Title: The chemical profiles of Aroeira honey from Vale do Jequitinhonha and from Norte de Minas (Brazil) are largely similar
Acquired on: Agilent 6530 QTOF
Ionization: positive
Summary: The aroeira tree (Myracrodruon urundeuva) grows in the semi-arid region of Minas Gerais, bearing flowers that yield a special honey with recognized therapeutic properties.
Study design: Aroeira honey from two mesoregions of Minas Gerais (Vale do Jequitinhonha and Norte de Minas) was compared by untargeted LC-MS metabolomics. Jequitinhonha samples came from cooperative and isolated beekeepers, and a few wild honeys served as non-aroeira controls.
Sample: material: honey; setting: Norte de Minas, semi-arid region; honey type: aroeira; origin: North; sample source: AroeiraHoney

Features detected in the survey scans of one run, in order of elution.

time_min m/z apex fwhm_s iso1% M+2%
2.60 1175.370 2.0e3 9 - -
2.60 326.129 2.0e3 4 - -
2.60 331.059 1.9e3 6 - -
2.60 929.286 1.6e3 7 81 -
2.60 462.170 1.5e3 9 - -
2.60 1289.887 1.4e3 4 - -
2.60 1352.419 1.3e3 6 96 -
2.60 775.215 1.2e3 5 - -
2.60 1035.304 1.2e3 4 - -
2.60 1011.820 9.4e2 3 - -
2.60 1189.356 9.4e2 6 - -
2.61 1019.816 2.0e3 10 - -
2.61 1272.911 1.7e3 7 - -
2.61 783.724 9.2e2 5 - -
2.61 1037.809 3.5e3 6 67 -
2.62 1288.389 2.8e3 4 94 -
2.62 602.231 2.5e3 3 - -
2.62 1337.418 1.3e3 8 - -
2.62 1532.988 1.0e3 3 98 -
2.63 370.157 2.3e3 2 - -
2.63 525.653 1.8e3 8 - -
2.63 184.071 1.6e3 5 - -
2.63 1273.412 1.3e3 5 - -
2.63 944.345 1.1e3 2 - -
2.63 1035.802 1.1e3 3 - -
2.64 785.723 3.3e3 6 - -
2.64 729.156 1.6e3 7 - -
2.64 729.194 9.2e2 4 - -
2.65 776.332 1.8e3 2 - -
2.65 1353.431 1.5e3 6 - -
2.65 1369.418 1.5e3 5 97 -
2.65 1195.363 8.5e2 4 - -
2.66 1101.356 3.4e3 4 95 -
2.66 1063.265 3.0e3 5 43 -
2.66 1361.426 2.8e3 4 117 -
2.66 692.208 2.3e3 5 - -
2.66 1442.452 2.0e3 3 140 -
2.66 549.142 1.9e3 6 - -
2.66 1111.338 1.4e3 5 - -
2.67 946.274 3.3e3 3 78 -
2.67 280.091 3.0e3 3 - -
2.67 1271.397 3.0e3 3 95 -
2.67 414.151 2.8e3 3 - -
2.67 549.093 1.9e3 6 - -
2.67 469.112 1.8e3 4 - -
2.67 1182.379 1.8e3 7 128 -
2.67 111.055 1.6e3 3 - -
2.67 1279.386 1.6e3 2 - -
2.67 1523.480 1.5e3 3 106 -
2.67 184.073 1.4e3 4 - -
2.67 901.213 1.3e3 7 - -
2.67 336.100 1.3e3 5 - -
2.67 113.023 1.2e3 13 - -
2.67 218.103 1.1e3 3 - -
2.67 319.136 9.6e2 5 - -
2.67 354.104 2.5e3 5 - -
2.67 1355.432 2.0e3 6 51 -
2.67 345.102 2.0e3 3 - -
2.67 707.212 1.6e3 3 - -
2.67 687.717 1.6e3 5 - -
2.67 1225.317 1.5e3 3 - -
2.67 757.124 1.5e3 3 - -
2.67 930.799 1.4e3 3 - -
2.67 678.213 1.3e3 7 - -
2.67 223.063 1.3e3 13 - -
2.67 499.074 1.3e3 4 - -
2.68 508.164 3.0e3 18 - -
2.68 694.192 2.2e3 3 45 -
2.68 346.110 2.2e3 2 - -
2.68 378.175 2.1e3 7 - -
2.68 533.139 2.0e3 6 - -
2.68 407.104 1.7e3 6 - -
2.68 453.121 1.7e3 3 - -
2.68 1193.374 1.5e3 3 - -
2.68 513.122 1.3e3 3 - -
2.68 451.613 1.3e3 4 - -
2.68 257.055 1.3e3 5 - -
2.68 313.048 9.8e2 4 - -
2.68 127.072 9.3e2 5 - -
2.69 219.020 2.4e3 3 - -
2.69 158.081 2.3e3 6 - -
2.69 511.124 2.1e3 9 - -
2.69 264.144 2.0e3 3 - -
2.69 396.187 1.9e3 5 - -
2.69 229.029 1.9e3 13 - -
2.69 394.171 1.9e3 4 - -
2.69 526.147 1.8e3 10 - -
2.69 548.148 1.7e3 10 - -
2.69 275.994 1.5e3 13 - -
2.69 721.150 1.4e3 4 - -
2.69 336.096 1.4e3 8 - -
2.69 761.232 1.3e3 2 - -
2.69 453.114 1.2e3 6 - -
2.69 183.052 1.2e3 4 - -
2.69 398.154 1.2e3 6 - -
2.69 306.117 1.1e3 3 - -
2.69 615.174 1.0e3 2 - -
2.69 114.092 9.2e2 4 - -
2.70 397.043 2.9e3 9 - -
2.70 264.076 2.9e3 7 - -
2.70 289.053 2.3e3 10 - -
2.70 146.118 2.3e3 2 - -
2.70 1047.292 1.9e3 7 - -
2.70 156.102 1.9e3 4 - -
2.70 324.123 1.6e3 4 - -
2.70 367.171 1.4e3 3 - -
2.70 469.065 1.0e3 10 - -
2.70 274.065 9.9e2 6 - -
2.70 622.168 9.7e2 4 - -
2.70 659.197 9.6e2 5 - -
2.70 117.054 9.4e2 12 - -
2.71 145.009 2.9e3 20 - -
2.71 337.022 2.7e3 13 - -
2.71 245.051 2.5e3 9 - -
2.71 331.061 2.3e3 15 - -
2.71 378.177 1.9e3 6 - -
2.71 502.153 1.8e3 2 - -
2.71 657.072 1.6e3 7 - -
2.71 293.172 1.6e3 3 - -
2.71 625.124 1.2e3 6 - -
2.71 387.091 9.9e2 5 - -
2.72 124.992 2.5e3 20 - -
2.72 199.019 1.9e3 15 - -
2.72 387.038 1.9e3 6 - -
2.72 114.997 1.8e3 17 - -
2.72 369.029 1.8e3 7 - -
2.72 130.086 1.6e3 6 - -
2.72 200.093 1.2e3 5 - -
2.72 1083.268 1.2e3 6 - -
2.72 302.138 1.1e3 4 - -
2.72 228.980 1.0e3 4 - -
2.72 182.996 3.1e3 19 - -
2.72 379.033 1.7e3 8 - -
2.72 533.147 1.3e3 5 - -
2.72 275.062 1.1e3 5 - -
2.72 921.214 1.1e3 7 - -
2.72 201.045 1.1e3 5 - -
2.72 218.981 9.7e2 3 - -
2.72 247.081 9.4e2 6 - -
2.72 441.090 9.1e2 6 - -
2.72 606.189 8.7e2 2 - -
2.73 289.001 2.3e3 10 - -
2.73 112.076 2.2e3 17 - -
2.73 122.096 2.1e3 7 - -
2.73 233.124 1.9e3 4 - -
2.73 451.029 1.8e3 22 - -
2.73 325.070 1.2e3 7 - -
2.73 140.963 1.2e3 7 - -
2.73 361.082 1.0e3 2 - -
2.73 259.113 1.0e3 8 - -
2.73 351.062 1.0e3 7 - -
2.73 531.148 9.2e2 4 - -
2.74 191.540 2.6e3 8 - -
2.74 307.012 2.6e3 9 - -
2.74 146.023 2.5e3 13 - -
2.74 707.220 2.4e3 9 - -
2.74 136.049 2.3e3 3 - -
2.74 321.049 2.1e3 11 - -
2.74 241.028 1.7e3 26 - -
2.74 495.020 1.5e3 15 - -
2.74 309.125 1.4e3 7 - -
2.74 180.087 1.3e3 5 - -
2.74 379.174 1.3e3 4 - -
2.74 140.961 1.2e3 3 - -
2.74 207.029 1.2e3 10 - -
2.74 205.063 1.2e3 4 - -
2.74 266.996 1.1e3 4 - -
2.75 433.020 3.4e3 13 - -
2.75 261.030 2.9e3 16 - -
2.75 124.991 2.2e3 8 - -
2.75 277.051 2.2e3 16 - -
2.75 279.038 1.9e3 11 - -
2.75 271.040 1.7e3 8 - -
2.75 581.094 1.6e3 11 - -
2.75 205.029 1.5e3 11 - -
2.75 595.076 1.3e3 14 - -
2.75 417.048 1.3e3 5 - -
2.75 759.161 1.3e3 7 - -
2.75 182.536 1.2e3 11 - -
2.75 152.024 1.1e3 12 - -
2.75 174.044 1.0e3 5 - -
2.75 463.069 9.3e2 19 - -
2.75 279.075 8.8e2 5 - -
2.75 414.274 8.5e2 3 - -
2.76 295.012 2.3e3 6 - -
2.76 614.183 1.9e3 5 - -
2.76 585.115 1.8e3 11 - -
2.76 185.035 1.7e3 7 - -
2.76 183.048 1.6e3 5 - -
2.76 132.102 1.5e3 12 - -
2.76 301.051 1.5e3 11 - -
2.76 137.017 1.4e3 11 - -
2.76 131.016 1.3e3 12 - -
2.76 369.077 1.2e3 5 - -
2.76 129.011 1.1e3 2 - -
2.76 156.022 1.0e3 11 - -
2.76 259.087 8.7e2 5 - -
2.77 234.990 3.1e3 19 - -
2.77 219.017 2.8e3 4 - -
2.77 140.986 2.1e3 36 - -
